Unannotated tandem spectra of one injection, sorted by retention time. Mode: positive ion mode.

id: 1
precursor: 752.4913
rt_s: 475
mzs: [752.4908,750.5150,750.0047,221.1376,175.1298,89.0582,133.0892,326.2746,749.4562,710.0181]
intensities: [100,38,7,3,3,2,2,2,2,2]

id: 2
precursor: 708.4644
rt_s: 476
mzs: [708.4633,705.9890,706.4740,133.0870,117.0903,221.1384,705.4788,265.1617,697.4726,175.1371]
intensities: [100,8,5,3,2,2,1,1,1,1]

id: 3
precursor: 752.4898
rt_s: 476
mzs: [752.4894,750.5106,750.0134,749.5134,117.0913,749.4816,175.1524,425.3195,101.0974]
intensities: [100,53,11,4,3,3,3,3,2]

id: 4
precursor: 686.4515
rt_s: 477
mzs: [686.4494,683.9696,684.4688,133.0839,243.1548,675.4615,214.1370,89.0576,221.1347,421.2481]
intensities: [100,7,4,2,2,2,2,1,1,1]

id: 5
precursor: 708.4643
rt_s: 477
mzs: [708.4625,705.9911,705.4570,177.1105,706.4872,133.0829,291.2165,697.4678,89.0582,117.0904]
intensities: [100,7,4,3,2,2,2,2,1,1]

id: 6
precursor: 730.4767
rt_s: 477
mzs: [730.4761,728.4997,175.1312,727.9805,197.1494,133.0842,664.4344,265.1688,553.8165,719.4960]
intensities: [100,20,5,4,3,2,2,2,2,2]

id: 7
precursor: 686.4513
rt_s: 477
mzs: [686.4515,683.9694,684.4777,89.0594,177.1087,185.1114,221.1393,683.4372,675.4620,199.1285]
intensities: [100,7,6,2,2,2,2,1,1,1]

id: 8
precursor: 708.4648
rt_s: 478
mzs: [708.4644,705.9797,706.4874,117.0887,137.1059,166.1285,195.1563,175.1333,177.1115,697.9697]
intensities: [100,6,6,3,3,3,2,2,2,2]

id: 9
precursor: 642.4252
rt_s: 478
mzs: [642.4242,639.9441,133.0856,221.1417,89.0575,640.4572,177.1140,631.4279,298.1640,639.3992]
intensities: [100,6,4,3,2,2,2,2,1,1]

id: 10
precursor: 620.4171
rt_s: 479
mzs: [620.4142,540.0071,393.9736,477.9923,245.9391,455.9872,558.0220,289.9426,475.9906,246.9175]
intensities: [100,48,18,18,16,15,15,14,13,12]

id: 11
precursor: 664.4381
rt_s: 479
mzs: [664.4388,661.9632,199.1239,89.0581,177.1085,653.4506,133.0872,662.5052,661.4822,341.3409]
intensities: [100,3,2,2,2,1,1,1,1,1]

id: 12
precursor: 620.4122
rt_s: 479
mzs: [620.4096,540.0059,245.9344,331.9538,393.9723,477.9887,558.0157,475.9947,351.9568,246.9198]
intensities: [100,16,8,7,7,7,6,6,5,5]

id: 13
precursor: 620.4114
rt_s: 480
mzs: [620.4115,540.0035,477.9873,245.9357,393.9713,617.9304,558.0161,351.9585,331.9501,455.9836]
intensities: [100,10,4,4,4,3,3,3,3,3]

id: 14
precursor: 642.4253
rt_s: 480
mzs: [642.4242,177.1111,221.1382,640.4518,639.9346,638.8893,297.3171,287.1718,507.2723,199.1262]
intensities: [100,3,2,2,1,1,1,1,1,1]

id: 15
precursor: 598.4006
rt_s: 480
mzs: [598.3977,133.0845,595.9208,89.0606,243.1548,177.1076,199.1241,221.1385,587.4106,85.0996]
intensities: [100,5,3,3,3,2,2,2,2,2]

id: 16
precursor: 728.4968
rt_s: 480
mzs: [728.4977,642.9161,642.4243,643.4261,101.0974,215.1420,598.3979,483.3663,726.0135,627.3746]
intensities: [100,6,6,5,4,4,4,3,3,3]

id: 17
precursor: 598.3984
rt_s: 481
mzs: [598.3978,177.1102,89.0579,595.9171,596.4196,133.0862,221.1404,588.4127,155.0995,587.4098]
intensities: [100,4,2,2,2,2,2,1,1,1]

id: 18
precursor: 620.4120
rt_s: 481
mzs: [620.4108,540.0101,558.0164,477.9906,393.9696,475.9930,413.9774,331.9521,455.9852,133.0831]
intensities: [100,21,9,9,8,8,6,5,5,4]

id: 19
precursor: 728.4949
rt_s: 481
mzs: [728.4954,117.0910,642.4233,233.1757,642.9123,726.0098,598.3835,115.0733,470.2490,572.8518]
intensities: [100,5,5,5,4,3,3,3,2,2]

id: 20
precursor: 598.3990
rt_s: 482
mzs: [598.3972,596.4252,133.0841,177.1077,89.0581,595.9216,587.9132,587.4124,265.1696,439.2647]
intensities: [100,5,4,3,2,2,1,1,1,1]

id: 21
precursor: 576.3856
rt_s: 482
mzs: [576.3843,221.1412,133.0858,89.0587,573.9067,574.4050,439.2528,146.0928,565.3948,177.1158]
intensities: [100,4,3,3,2,1,1,1,1,1]

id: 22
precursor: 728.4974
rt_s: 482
mzs: [728.4969,642.4188,332.2322,468.3144,726.5117,717.5070,643.4338,726.0053,262.7169,197.1475]
intensities: [100,5,4,4,3,3,3,3,2,2]

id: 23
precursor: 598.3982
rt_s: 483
mzs: [598.3983,177.1124,221.1415,587.4050,596.4297,162.9100,254.1478,155.0941,587.9072,472.2776]
intensities: [100,3,2,2,1,1,1,1,1,1]

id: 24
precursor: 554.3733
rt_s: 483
mzs: [554.3721,89.0573,133.0858,177.1133,551.3889,124.0859,552.3941,188.1018,551.8834,417.7454]
intensities: [100,5,3,3,2,2,2,2,2,1]

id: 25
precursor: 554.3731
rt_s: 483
mzs: [554.3707,89.0587,221.1405,133.0839,177.1125,552.3950,417.2377,543.3709,543.8816,551.8943]
intensities: [100,4,3,2,2,2,2,2,1,1]

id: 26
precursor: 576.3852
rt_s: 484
mzs: [576.3844,573.9087,565.8994,177.1175,89.0572,133.0850,80.0533,574.4093,243.1435,79.0607]
intensities: [100,2,2,2,1,1,1,1,1,1]

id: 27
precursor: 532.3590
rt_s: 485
mzs: [532.3593,133.0837,89.0572,177.1126,395.2317,521.3779,155.0985,199.1228,521.8634,529.8809]
intensities: [100,3,3,2,2,2,2,2,1,1]

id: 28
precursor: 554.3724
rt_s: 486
mzs: [554.3722,177.1116,133.0795,543.8743,552.4137,254.1365,135.0889,417.2394,265.1648,551.3657]
intensities: [100,5,2,2,1,1,1,1,1,1]

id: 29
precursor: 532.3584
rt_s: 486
mzs: [532.3583,177.1070,521.3837,133.0830,530.4169,221.1407,450.8013,529.3826,80.9426,89.0359]
intensities: [100,3,2,2,2,2,1,1,1,1]

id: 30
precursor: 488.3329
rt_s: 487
mzs: [488.3321,177.1120,221.1321,351.7022,89.0581,133.0799,467.5024,485.8560,243.1573,440.1401]
intensities: [100,7,6,5,4,4,3,3,3,3]

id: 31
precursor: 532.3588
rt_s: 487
mzs: [532.3593,89.0607,155.0985,530.3734,133.0888,141.1643,406.2622,177.1077,186.1160,144.0804]
intensities: [100,3,2,2,2,2,2,1,1,1]

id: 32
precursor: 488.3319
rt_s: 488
mzs: [488.3312,133.0855,166.0871,89.0569,177.1133,168.1070,155.0979,199.1159,477.3681,221.1404]
intensities: [100,3,3,3,2,2,1,1,1,1]

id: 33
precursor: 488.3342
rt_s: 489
mzs: [488.3314,133.0881,85.1013,155.1003,124.0796,89.0579,477.3677,199.1214,341.3409,111.0814]
intensities: [100,3,3,3,3,3,2,2,2,2]

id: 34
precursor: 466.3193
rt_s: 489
mzs: [466.3230,133.0886,222.1342,221.1358,249.2713,89.0583,449.4240,87.0439,455.3212,340.2086]
intensities: [100,6,5,5,4,4,3,3,3,3]

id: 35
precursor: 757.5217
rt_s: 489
mzs: [757.5181,755.0373,291.2136,115.0755,262.1949,137.1073,117.0884,505.8150,291.7239,621.4034]
intensities: [100,5,3,3,3,3,3,2,2,2]

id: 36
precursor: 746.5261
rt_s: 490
mzs: [117.0910,186.1261,447.2940,563.3765,621.4202,215.1478,273.1849,244.1653,389.2537,331.2341]
intensities: [100,85,70,66,55,54,51,50,50,41]

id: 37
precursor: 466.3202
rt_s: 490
mzs: [466.3208,199.1271,343.2251,89.0575,463.3672,188.0983,222.1497,448.7045,146.0855,464.3401]
intensities: [100,7,7,7,5,5,4,4,4,4]

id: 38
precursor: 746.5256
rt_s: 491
mzs: [215.1481,186.1239,563.3766,447.2904,505.3376,273.1826,389.2578,175.1331,679.4614,117.0915]
intensities: [100,94,92,87,81,72,63,60,57,52]

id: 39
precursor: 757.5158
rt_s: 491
mzs: [757.5187,115.0739,755.0479,175.1350,117.0920,755.5437,505.3418,755.9997,360.2593,545.3646]
intensities: [100,4,4,3,3,2,2,2,2,2]

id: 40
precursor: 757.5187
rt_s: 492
mzs: [757.5185,755.5829,133.0834,273.1879,95.0870,233.1739,747.0433,284.2152,173.0524,292.2262]
intensities: [100,5,4,3,3,2,2,2,2,2]

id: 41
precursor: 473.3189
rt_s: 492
mzs: [361.1915,305.1288,249.0689,473.3204,417.2612,362.2010,418.2527,250.0643,148.1206,306.1275]
intensities: [100,73,56,52,48,23,13,8,6,5]

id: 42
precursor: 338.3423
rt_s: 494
mzs: [338.3439,109.0994,170.1533,321.3171,128.1100,167.1435,254.2373,205.1942,135.1088,212.2026]
intensities: [100,10,10,10,9,8,7,7,6,6]

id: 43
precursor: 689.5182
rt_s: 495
mzs: [689.5175,687.4988]
intensities: [100,1]

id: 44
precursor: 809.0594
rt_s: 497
mzs: [809.0550,807.5395,806.5682,233.1772,157.1257,806.0764,180.8700,797.5822,447.2848,563.3661]
intensities: [100,18,7,6,5,4,4,3,3,3]

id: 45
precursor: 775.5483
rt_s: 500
mzs: [273.1870,186.1238,117.0883,244.1681,563.3777,331.2268,215.1441,679.4588,302.7068,505.3385]
intensities: [100,75,51,45,43,42,41,36,32,32]

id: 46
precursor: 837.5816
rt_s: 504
mzs: [837.5740,835.1012,115.0735,233.1765,117.0903,175.1357,137.1085,835.5891,176.1344,233.1404]
intensities: [100,11,8,8,7,7,6,5,5,4]

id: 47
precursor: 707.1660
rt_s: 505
mzs: [707.1670,355.0673,283.1485,372.1029,467.3868,111.0779,209.1220,356.0943,705.1304,116.0744]
intensities: [100,6,6,6,5,5,5,5,5,4]

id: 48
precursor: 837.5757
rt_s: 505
mzs: [837.5745,835.1104,175.1410,563.3688,117.0896,157.0924,220.8692,673.4373,159.1208,233.1695]
intensities: [100,7,4,4,3,3,3,3,3,3]

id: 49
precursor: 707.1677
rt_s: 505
mzs: [707.1660,447.1211,227.0415,226.0449,705.4937,485.9391,298.8130,446.1190,241.1058,571.4097]
intensities: [100,12,8,8,7,6,6,5,5,5]

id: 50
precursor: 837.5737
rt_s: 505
mzs: [837.5731,175.1329,835.0933,781.5434,583.8027,137.1074,835.6215,349.2975,179.1201,248.1766]
intensities: [100,13,10,5,5,4,4,4,4,4]

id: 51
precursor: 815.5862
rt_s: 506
mzs: [117.0908,204.1553,389.2666,262.2003,99.0803,157.1237,233.1781,197.1456,175.1380,303.2030]
intensities: [100,97,78,74,69,69,69,67,64,64]

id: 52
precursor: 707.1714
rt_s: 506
mzs: [707.1664,225.0408,373.0967,704.4423,285.8158,372.0778,357.0619,661.4077,299.0601,372.1628]
intensities: [100,10,7,6,6,6,6,6,6,5]

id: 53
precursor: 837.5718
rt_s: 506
mzs: [837.5763,835.5840,447.2910,108.0857,834.5824,663.4608,284.2188,117.0887,835.0662,635.8566]
intensities: [100,6,4,4,4,3,3,3,3,3]

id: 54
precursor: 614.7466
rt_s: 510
mzs: [614.7487,423.3616,322.2142,425.3762,117.0888,176.7903,185.1158,362.2246,191.9932,205.1962]
intensities: [100,10,8,7,7,7,6,6,6,6]

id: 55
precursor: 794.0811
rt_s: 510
mzs: [175.1337,233.1743,137.1058,117.0887,115.0748,166.1271,291.2136,195.1493,204.1515,157.1225]
intensities: [100,65,61,53,48,47,47,42,31,30]

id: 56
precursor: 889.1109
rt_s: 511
mzs: [889.1080,886.1369,723.0319,886.6392,179.1110,887.5944,247.0589,306.7272,833.5430,264.8328]
intensities: [100,25,11,11,9,9,9,9,9,8]

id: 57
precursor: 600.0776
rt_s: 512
mzs: [600.0705,115.0739,551.3488,282.7064,380.2551,472.2467,329.1735,243.1567,176.7879,452.7070]
intensities: [100,10,9,9,9,9,8,8,8,8]

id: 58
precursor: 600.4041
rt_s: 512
mzs: [600.4118,175.1356,117.0930,231.1377,115.0764,281.1007,284.8151,255.1607,453.7208,482.9960]
intensities: [100,21,14,9,8,7,7,7,7,7]

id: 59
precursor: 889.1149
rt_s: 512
mzs: [889.1078,887.6074,441.3011,563.3700,244.1680,320.7444,137.0885,175.1314,291.2166,392.0751]
intensities: [100,20,8,5,5,5,5,4,4,4]

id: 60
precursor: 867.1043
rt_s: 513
mzs: [867.0999,865.6019,161.1153,342.2561,262.1955,159.1393,862.5726,266.1837,400.7800,255.1869]
intensities: [100,15,9,7,6,6,5,5,5,4]

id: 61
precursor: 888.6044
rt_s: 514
mzs: [888.6033,815.5685,190.8965,367.2676,552.6503,239.1013,870.3670,861.5573,885.0206,383.2692]
intensities: [100,12,8,8,8,8,8,7,6,6]

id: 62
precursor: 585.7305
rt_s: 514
mzs: [195.8030,81.0300,273.1876,445.2752,487.3559,359.2526,115.0751,103.0755,185.1184,156.0855]
intensities: [100,83,83,83,65,63,62,60,58,51]

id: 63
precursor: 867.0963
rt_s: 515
mzs: [867.0979,865.5932,865.1187,157.1225,117.0932,284.2271,561.3581,87.0379,271.2042,624.4568]
intensities: [100,10,9,7,7,5,5,4,4,4]

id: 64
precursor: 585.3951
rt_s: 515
mzs: [585.3976,175.1152,159.1295,211.1000,339.9047,191.1309,369.2570,214.1306,583.8692,108.0850]
intensities: [100,15,14,13,11,11,10,10,10,10]

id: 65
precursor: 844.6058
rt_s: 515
mzs: [117.0878,204.1483,291.2190,233.1753,175.1339,101.0977,226.1667,842.0922,219.1589,166.1248]
intensities: [100,88,83,75,73,69,64,54,49,47]

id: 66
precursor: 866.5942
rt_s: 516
mzs: [866.5948,864.1090,224.1664,446.7331,864.5912,781.5686,186.1274,273.1857,418.3289,860.1293]
intensities: [100,4,3,3,3,3,2,2,2,2]

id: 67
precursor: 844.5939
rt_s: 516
mzs: [844.5833,175.1324,262.1944,117.0917,291.2215,195.1521,234.1785,246.1015,272.1794,233.1864]
intensities: [100,17,15,13,10,8,8,5,5,5]

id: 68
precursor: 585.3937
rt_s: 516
mzs: [585.3896,108.0876,80.9463,175.1346,99.0842,81.0305,309.2480,404.4968,389.2673,191.9086]
intensities: [100,27,15,14,12,12,11,9,9,9]

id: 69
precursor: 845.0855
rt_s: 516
mzs: [845.0836,843.5797,117.0895,175.1342,157.1214,284.2166,204.1558,262.1947,233.1750,101.0992]
intensities: [100,12,10,10,9,8,8,7,7,6]

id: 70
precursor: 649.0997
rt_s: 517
mzs: [649.0987,233.1729,174.0961,95.0796,125.0354,117.0912,224.1696,99.0760,266.1520,291.8615]
intensities: [100,18,15,13,13,12,12,11,11,11]

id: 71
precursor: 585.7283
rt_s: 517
mzs: [585.7289,243.1562,117.0913,224.1637,358.7061,281.0994,176.7930,389.2566,191.0103,87.0444]
intensities: [100,13,11,9,8,8,8,7,7,6]

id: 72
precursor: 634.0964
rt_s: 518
mzs: [634.0878,273.1865,195.1501,175.1328,215.1448,563.3735,291.2178,319.2187,233.1877,186.1302]
intensities: [100,26,25,24,22,20,16,15,14,14]

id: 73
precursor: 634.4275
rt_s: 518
mzs: [634.4232,631.4017,244.1642,115.0760,166.1235,233.1752,505.3128,505.3477,214.1382,259.8493]
intensities: [100,13,11,10,10,10,10,10,9,9]

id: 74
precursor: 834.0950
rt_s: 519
mzs: [273.1921,117.0914,215.1442,244.1658,331.2195,679.4643,505.3338,302.2030,621.4143,447.2986]
intensities: [100,89,58,56,55,52,52,50,46,45]

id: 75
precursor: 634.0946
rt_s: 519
mzs: [634.0876,389.2467,632.4450,631.9098,175.1333,521.3091,195.1474,81.0290,375.2471,117.0921]
intensities: [100,14,13,12,11,10,10,10,10,9]

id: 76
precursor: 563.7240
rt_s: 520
mzs: [310.3102,282.2781,438.2822,283.2788,309.3246,327.3302,115.0732,185.1152,466.3197,81.0294]
intensities: [100,67,23,18,18,17,15,13,12,12]

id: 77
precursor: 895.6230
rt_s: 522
mzs: [895.6169,197.1535,371.9037,843.5862,553.6817,248.1034,483.3623,369.7980,233.1659,311.9376]
intensities: [100,8,6,5,5,5,5,4,4,4]

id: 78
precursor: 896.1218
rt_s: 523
mzs: [896.1151,117.0908,894.6171,843.5693,175.1317,893.1324,266.1815,491.3100,371.7763,394.9161]
intensities: [100,11,11,10,9,8,8,7,7,6]

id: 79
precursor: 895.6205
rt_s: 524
mzs: [895.6152,893.5994,893.6567,175.1349,115.0739,301.2009,701.5880,411.8094,717.2943,836.5509]
intensities: [100,5,5,4,4,4,4,4,4,3]

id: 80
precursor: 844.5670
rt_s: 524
mzs: [842.5712,841.5977,505.3390,644.5082,696.4344,202.0939,838.1096,295.2097,488.1389,831.8127]
intensities: [100,90,79,71,67,65,60,58,58,58]

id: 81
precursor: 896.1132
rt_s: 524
mzs: [896.1162,894.6091,108.0824,313.7336,621.4207,894.1263,844.5349,399.1850,580.8566,184.8882]
intensities: [100,12,6,5,5,5,5,5,5,5]

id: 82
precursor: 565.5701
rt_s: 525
mzs: [565.5676,310.3111,282.2787,299.3073,327.3360,281.2968,309.3286,328.3461,283.2909,311.3101]
intensities: [100,44,43,18,14,14,12,10,9,5]

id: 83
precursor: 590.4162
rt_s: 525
mzs: [587.5447,588.5508,108.0829,175.1313,166.1284,195.7939,81.0345,491.3174,247.0885,87.0411]
intensities: [100,61,25,19,17,11,11,10,10,9]

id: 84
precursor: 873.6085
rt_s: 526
mzs: [873.5992,233.1727,157.1178,291.2181,505.3435,871.6166,108.0839,175.1295,244.1774,293.7159]
intensities: [100,13,8,8,6,6,6,6,6,5]

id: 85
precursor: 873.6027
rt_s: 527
mzs: [873.6062,217.1038,233.1737,117.0862,101.0939,871.6218,115.0723,99.0410,262.1945,175.1296]
intensities: [100,7,7,7,6,5,5,4,4,4]

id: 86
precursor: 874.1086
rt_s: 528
mzs: [874.1053,872.5844,871.1241,117.0927,872.1194,313.2259,99.0774,115.0741,871.6325,137.1053]
intensities: [100,12,8,5,5,4,4,4,4,4]

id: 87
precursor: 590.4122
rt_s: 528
mzs: [587.5510,588.5506,215.1464,175.1313,450.9404,485.5074,117.0881,186.1317,195.8099,327.3373]
intensities: [100,37,20,17,10,10,9,9,8,8]

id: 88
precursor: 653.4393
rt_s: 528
mzs: [653.4453,108.0827,447.2926,411.3563,175.1236,389.2499,536.4024,157.1250,201.1463,305.8674]
intensities: [100,34,18,14,13,13,13,12,12,12]

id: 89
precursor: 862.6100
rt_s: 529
mzs: [273.1871,186.1248,563.3818,215.1453,244.1613,117.0916,302.2086,99.0788,447.2929,737.5135]
intensities: [100,63,50,48,46,45,45,43,40,37]

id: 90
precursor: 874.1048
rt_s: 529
mzs: [874.1064,872.6036,117.0905,871.6498,99.0791,349.2587,872.4962,271.2232,418.7036,871.5947]
intensities: [100,14,8,4,4,3,3,3,3,3]

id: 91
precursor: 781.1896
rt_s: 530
mzs: [781.1911,200.1404,778.5393,638.7485,264.1800,279.0159,150.0634,373.0967,221.0790,322.2034]
intensities: [100,8,8,7,7,7,6,6,6,6]

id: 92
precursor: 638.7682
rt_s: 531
mzs: [638.7689,166.1243,277.1779,273.1873,503.3171,557.1883,175.1311,430.1900,635.1062,89.0592]
intensities: [100,12,10,10,10,10,10,9,9,8]

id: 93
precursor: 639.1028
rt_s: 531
mzs: [639.1009,108.0851,175.1347,166.1310,361.2141,424.2621,117.0434,188.1384,115.0541,215.1729]
intensities: [100,10,6,6,5,4,4,4,4,4]

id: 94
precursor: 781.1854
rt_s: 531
mzs: [781.1899,225.0505,190.8999,389.2077,613.3831,287.2097,223.0689,302.2360,776.5496,284.7953]
intensities: [100,20,13,10,10,9,8,8,8,8]

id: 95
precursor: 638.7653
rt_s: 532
mzs: [638.7632,108.0847,233.1743,117.0927,101.0982,116.0797,342.9014,596.2230,635.8012,316.2241]
intensities: [100,28,13,12,9,8,8,7,7,7]

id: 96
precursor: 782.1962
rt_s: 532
mzs: [782.1891,137.1080,743.4446,293.2115,378.3397,766.5316,780.6038,780.5308,653.4482,182.0848]
intensities: [100,11,11,10,10,9,9,9,9,8]

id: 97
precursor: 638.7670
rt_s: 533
mzs: [638.7645,433.2789,273.1828,115.0742,87.0426,269.1288,257.8378,627.0627,167.1314,292.8789]
intensities: [100,13,11,10,8,7,6,6,6,6]

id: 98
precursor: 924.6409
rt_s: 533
mzs: [924.6391,923.0558,922.0150,118.0934,382.7669,922.0612,318.9661,602.5328,272.1689,782.4781]
intensities: [100,19,18,16,14,14,14,14,13,12]

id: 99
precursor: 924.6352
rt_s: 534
mzs: [924.6343,922.0136,316.0433,552.3864,373.7421,885.1075,254.1152,273.1991,236.9264,258.8924]
intensities: [100,24,9,7,7,6,6,6,6,6]

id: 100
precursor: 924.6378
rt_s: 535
mzs: [924.6362,922.0012,244.1632,727.5807,923.1041,754.9778,225.0742,159.1190,502.4849,873.0822]
intensities: [100,23,9,8,8,7,7,7,6,6]

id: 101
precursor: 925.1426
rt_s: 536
mzs: [925.1436,922.0070,923.6149,923.0145,117.0889,327.2069,782.2515,602.1429,469.3391,544.6148]
intensities: [100,22,17,9,9,7,6,6,5,5]

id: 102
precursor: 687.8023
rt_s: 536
mzs: [195.1484,117.0914,190.8985,356.8276,263.1306,685.3770,215.1451,387.2361,99.0803,422.9451]
intensities: [100,68,61,53,52,52,51,49,47,47]

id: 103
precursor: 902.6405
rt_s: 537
mzs: [175.1321,117.0919,563.3752,737.5490,896.2946,409.2960,159.1452,81.0297,255.1897,320.2394]
intensities: [100,92,92,73,71,65,60,56,56,56]

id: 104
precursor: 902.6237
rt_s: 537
mzs: [902.6226,117.0896,115.0741,900.6623,564.3897,233.1767,81.0345,447.2751,226.1404,301.2318]
intensities: [100,9,9,6,5,5,4,4,4,4]

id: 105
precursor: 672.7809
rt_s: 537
mzs: [117.0880,175.1299,85.0641,137.1104,159.1361,247.8171,334.9714,376.2689,654.0997,215.1435]
intensities: [100,59,48,43,41,41,41,41,41,39]

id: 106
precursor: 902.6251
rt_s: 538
mzs: [902.6202,900.6323,900.1651,233.1743,159.1473,175.1223,234.1871,108.0761,204.1571,272.1997]
intensities: [100,10,7,6,6,5,4,4,4,4]

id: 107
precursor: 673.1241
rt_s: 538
mzs: [673.1193,117.0910,115.0762,475.2952,233.1650,638.6596,671.4754,147.0022,591.4012,118.0954]
intensities: [100,13,12,10,9,8,8,8,8,7]

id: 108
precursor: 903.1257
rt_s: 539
mzs: [903.1225,901.6175,901.1558,175.1330,215.1441,900.6572,190.8980,882.3656,202.1171,259.0667]
intensities: [100,18,6,4,4,4,4,3,3,3]

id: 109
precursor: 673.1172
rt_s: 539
mzs: [673.1210,291.2241,175.1387,218.9253,399.7753,505.3324,603.3948,624.4260,243.1451,350.9063]
intensities: [100,10,10,9,8,8,8,8,8,8]

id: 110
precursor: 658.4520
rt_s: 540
mzs: [658.4491,215.1465,389.2425,505.3311,638.0879,195.1479,650.7759,198.2299,265.1788,440.8148]
intensities: [100,24,13,12,11,11,11,10,10,10]

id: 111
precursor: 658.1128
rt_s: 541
mzs: [658.1107,137.1061,215.1496,166.1263,607.3939,117.0879,646.4157,157.1213,115.0696,206.1410]
intensities: [100,14,13,11,10,10,9,8,8,7]

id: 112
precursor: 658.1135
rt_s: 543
mzs: [658.1085,137.1035,627.4153,266.8438,201.1338,331.7186,387.2338,165.0916,396.2463,539.3694]
intensities: [100,9,9,7,7,7,7,7,6,6]

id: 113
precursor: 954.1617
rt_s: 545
mzs: [954.1622,175.1263,108.0839,173.0920,292.7220,341.1560,267.1129,951.6270,447.0188,756.5209]
intensities: [100,18,14,13,12,12,12,12,11,10]

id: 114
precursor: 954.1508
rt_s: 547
mzs: [284.8124,90.9834,261.1358,359.1656,209.0773,413.2083,950.8077,100.0717,190.8960,618.7389]
intensities: [100,88,75,75,58,58,58,54,52,50]

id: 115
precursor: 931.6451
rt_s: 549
mzs: [931.6450,447.3096,333.0145,224.9040,115.0743,175.1352,929.6765,323.1634,737.5544,760.0706]
intensities: [100,16,14,10,8,8,8,8,7,7]

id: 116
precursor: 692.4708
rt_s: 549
mzs: [692.4681,190.9012,358.8141,690.4841,389.2499,108.0847,526.7287,325.2167,195.8089,353.2567]
intensities: [100,43,25,13,12,9,9,8,7,7]

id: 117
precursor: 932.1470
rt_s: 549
mzs: [932.1476,930.6375,928.1710,930.1439,291.2107,924.2977,371.2480,591.2087,284.8085,930.3098]
intensities: [100,23,6,6,6,5,4,4,4,4]

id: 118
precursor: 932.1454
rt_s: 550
mzs: [932.1514,930.6273,930.1852,195.1483,929.1356,108.0860,286.1971,924.4697,217.1728,343.0827]
intensities: [100,18,11,6,6,6,5,5,4,4]
